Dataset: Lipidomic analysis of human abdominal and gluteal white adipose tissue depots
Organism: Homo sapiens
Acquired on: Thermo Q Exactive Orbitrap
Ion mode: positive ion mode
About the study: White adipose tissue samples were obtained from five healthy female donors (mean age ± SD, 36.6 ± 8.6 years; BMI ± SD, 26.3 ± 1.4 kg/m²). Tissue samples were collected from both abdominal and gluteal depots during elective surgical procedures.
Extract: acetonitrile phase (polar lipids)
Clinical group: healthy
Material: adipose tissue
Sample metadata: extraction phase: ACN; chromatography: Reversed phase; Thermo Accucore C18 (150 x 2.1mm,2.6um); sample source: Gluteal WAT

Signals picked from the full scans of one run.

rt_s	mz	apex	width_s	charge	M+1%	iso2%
155	820.6010	3.0e5	13	1	43	-
155	419.3171	2.3e5	11	2	37	-
155	415.2461	2.1e5	11	-	-	-
155	676.4646	1.8e5	11	-	-	-
155	412.3794	1.8e5	11	-	-	-
155	442.3535	1.7e5	13	-	-	-
155	514.3776	1.7e5	40	2	55	-
155	385.1788	1.5e5	62	-	-	-
155	536.3911	1.5e5	35	-	-	-
155	443.2921	1.2e5	13	-	-	-
155	339.2900	1.1e5	83	-	-	-
155	378.2760	6.1e4	11	-	-	-
155	505.1286	5.0e4	24	-	-	-
155	261.1119	4.5e4	72	-	-	-
158	478.2940	5.8e5	11	1	24	-
158	730.4653	5.8e5	13	-	-	-
158	482.3254	5.2e5	13	-	-	-
158	776.5745	5.1e5	11	1	48	-
158	735.4205	4.6e5	13	-	-	-
158	336.3114	3.2e5	19	-	-	-
158	438.3225	3.2e5	13	-	-	-
158	319.2849	2.7e5	19	-	-	-
158	758.4963	1.8e5	11	-	-	-
158	307.1908	8.5e4	13	-	-	-
158	271.1545	6.4e4	19	-	-	-
158	305.2474	4.9e4	94	-	-	-
160	373.2357	3.5e5	16	-	-	-
160	334.3112	1.9e5	8	-	-	-
160	316.2852	1.3e5	13	-	-	-
160	604.4429	6.0e4	13	-	-	-
163	375.2513	3.6e5	13	-	-	-
163	492.3651	1.9e5	30	2	51	-
163	331.2249	1.8e5	11	-	-	-
163	384.3115	1.4e5	13	-	-	-
163	613.4266	1.2e5	13	1	42	-
163	341.3056	1.1e5	57	-	-	-
163	438.3952	8.2e4	11	-	-	-
163	442.3348	8.0e4	16	-	-	-
163	560.4169	7.6e4	16	-	-	-
163	453.1668	6.1e4	27	-	-	-
163	442.1256	4.0e4	21	-	-	-
166	470.3516	2.6e5	16	2	42	-
166	311.2949	1.5e5	13	-	-	-
166	344.2287	9.8e4	86	-	-	-
166	320.3164	6.5e4	13	-	-	-
166	922.6684	6.1e4	16	-	-	-
168	356.3529	2.8e5	11	-	-	-
168	443.4216	2.6e5	13	-	-	-
168	253.1803	2.5e5	21	-	-	-
168	448.3387	2.5e5	19	2	44	-
168	342.3736	1.6e5	13	-	-	-
168	450.3220	1.4e5	11	-	-	-
168	878.6423	1.1e5	24	-	-	-
168	544.3858	9.4e4	19	-	-	-
168	302.3059	6.8e4	13	-	-	-
171	448.4158	5.6e5	11	-	-	-
171	286.3109	4.1e5	11	-	-	-
171	834.6160	2.5e5	16	1	45	-
171	732.4442	2.3e5	13	-	-	-
171	426.3249	2.3e5	16	2	46	-
171	546.3568	2.2e5	13	1	34	-
171	760.4751	2.1e5	11	-	-	-
171	350.3060	1.3e5	21	-	-	-
171	391.8300	6.0e4	113	-	-	-
171	372.2881	4.9e4	16	-	-	-
171	515.8933	4.3e4	21	-	-	-
171	302.2332	4.2e4	67	-	-	-
174	576.3787	2.1e5	11	-	-	-
174	488.3259	1.5e5	13	-	-	-
174	584.4737	1.4e5	41	-	-	-
174	497.4251	1.1e5	16	-	-	-
174	472.3643	8.2e4	19	-	-	-
174	270.2796	7.9e4	46	-	-	-
174	541.4513	7.6e4	38	-	-	-
174	507.1386	4.4e4	32	-	-	-
176	408.2306	5.6e5	11	1	24	-
176	790.5896	5.4e5	13	1	47	-
176	400.3429	4.9e5	11	-	-	-
176	363.1723	1.3e5	8	-	-	-
176	429.3195	1.3e5	16	-	-	-
176	373.9003	7.5e4	126	-	-	-
176	500.3592	7.2e4	11	-	-	-
176	428.3377	5.9e4	11	-	-	-
176	385.8735	5.8e4	113	-	-	-
176	427.2652	5.2e4	73	-	-	-
176	561.3647	5.0e4	38	-	-	-
176	321.2415	4.5e4	19	-	-	-
176	456.1412	3.8e4	32	-	-	-
176	326.2328	3.7e4	19	-	-	-
179	259.1696	5.2e5	11	-	-	-
179	402.3587	4.5e5	11	-	-	-
179	346.3320	1.6e5	11	-	-	-
179	256.2639	9.7e4	33	-	-	-
179	560.8729	6.1e4	115	-	-	-
179	509.8760	5.9e4	113	-	-	-
179	426.8421	5.6e4	40	-	-	-
179	453.8618	5.0e4	27	-	-	-
179	513.0954	4.7e4	21	-	-	-
182	290.8670	7.9e4	131	-	-	-
182	368.2201	5.2e4	40	-	-	-
182	373.2957	5.0e4	46	-	-	-
182	342.3371	4.8e4	11	-	-	-
184	399.3587	1.8e5	11	-	-	-
184	351.3305	1.1e5	27	-	-	-
184	298.2746	8.5e4	11	-	-	-
184	317.8861	7.6e4	99	-	-	-
187	328.3580	3.5e5	73	-	-	-
187	447.9048	8.7e4	57	-	-	-
187	498.8426	5.8e4	43	-	-	-
187	482.8564	5.8e4	129	-	-	-
187	311.9295	5.3e4	27	-	-	-
187	358.1509	4.5e4	19	-	-	-
187	396.3681	4.3e4	80	-	-	-
187	479.2627	4.0e4	22	-	-	-
190	395.4002	4.9e5	11	-	-	-
190	407.3372	2.7e5	16	-	-	-
190	284.8704	1.7e5	147	-	-	-
190	491.3752	1.0e5	43	-	-	-
190	414.8683	8.9e4	270	-	-	-
190	379.9173	6.3e4	81	-	-	-
190	460.3643	5.1e4	41	-	-	-
190	618.3493	4.5e4	56	-	-	-
190	431.8584	4.5e4	35	-	-	-
192	749.4007	3.5e5	16	-	-	-
192	333.3003	3.2e5	38	-	-	-
192	744.4449	2.6e5	11	-	-	-
192	311.2562	2.1e5	22	-	-	-
192	411.1726	1.5e5	40	-	-	-
192	456.2305	1.3e5	19	-	-	-
192	360.3630	1.2e5	14	-	-	-
192	334.3317	1.1e5	40	-	-	-
192	640.8957	1.0e5	67	-	-	-
192	293.1966	9.4e4	134	-	-	-
192	436.8713	9.2e4	73	-	-	-
192	398.3636	8.7e4	19	-	-	-
192	297.2793	8.7e4	19	-	-	-
192	453.3990	8.0e4	35	-	-	-
192	340.3580	6.6e4	129	-	-	-
192	294.9394	6.4e4	83	-	-	-
192	369.8882	5.2e4	32	-	-	-
192	270.9781	4.1e4	22	-	-	-
195	508.1897	5.6e5	8	-	-	-
195	518.3229	4.3e5	14	-	-	-
195	408.3691	2.7e5	35	1	23	-
195	384.3111	2.1e5	14	-	-	-
195	492.8854	9.8e4	126	-	-	-
195	420.8858	7.1e4	99	-	-	-
195	711.5069	5.4e4	14	-	-	-
195	345.2639	4.4e4	24	-	-	-
195	374.0635	4.3e4	30	-	-	-
198	289.2740	3.4e5	38	-	-	-
198	375.3226	2.7e5	204	-	-	-
198	412.3064	2.6e5	14	-	-	-
198	306.3005	1.5e5	19	-	-	-
198	352.2466	1.2e5	70	-	-	-
198	645.4675	9.7e4	46	2	78	-
198	646.3812	6.3e4	124	-	-	-
198	437.8760	5.4e4	46	-	-	-
201	557.9160	9.7e4	33	-	-	-
201	429.2619	8.3e4	35	-	-	-
201	579.9290	8.2e4	33	-	-	-
201	427.2465	7.4e4	22	-	-	-
201	628.5524	6.6e4	129	-	-	-
203	372.3475	5.5e5	16	-	-	-
203	364.3422	3.0e5	16	-	-	-
203	356.3894	1.0e5	185	-	-	-
206	259.1546	5.7e5	222	-	-	-
206	454.2931	3.5e5	14	-	-	-
206	313.3664	2.0e5	142	-	-	-
206	300.2167	1.5e5	19	-	-	-
209	839.3724	5.5e5	11	-	-	-
209	658.4080	3.6e5	11	-	-	-
209	466.4112	2.6e5	19	-	-	-
211	480.3094	5.6e5	19	-	-	-
211	443.3349	3.1e5	16	-	-	-
211	392.2655	2.9e5	198	-	-	-
211	477.3590	1.1e5	30	-	-	-
211	581.4005	1.1e5	70	-	-	-
211	428.3744	9.9e4	32	-	-	-
214	758.4954	5.8e5	16	-	-	-
214	760.5791	2.4e5	19	-	-	-
214	422.3849	2.2e5	13	-	-	-
217	377.3268	5.8e5	21	1	26	-
217	682.3646	4.6e5	56	-	-	-
217	637.3063	3.1e5	51	-	-	-
217	702.5384	1.2e5	75	1	37	-
217	421.3360	1.1e5	155	-	-	-
217	558.4011	8.9e4	51	-	-	-
217	514.3762	8.1e4	59	2	66	-
217	644.4958	7.8e4	94	-	-	-
217	442.7920	6.9e4	56	-	-	-
219	360.3113	3.0e5	11	-	-	-
219	330.3373	1.3e5	147	-	-	-
219	294.8791	1.2e5	110	-	-	-
219	430.8546	7.0e4	102	-	-	-
219	463.8027	5.7e4	19	-	-	-
222	378.3585	1.3e5	22	-	-	-
222	536.3894	7.0e4	16	-	-	-
222	335.2219	6.6e4	11	-	-	-
222	342.3738	5.9e4	75	-	-	-
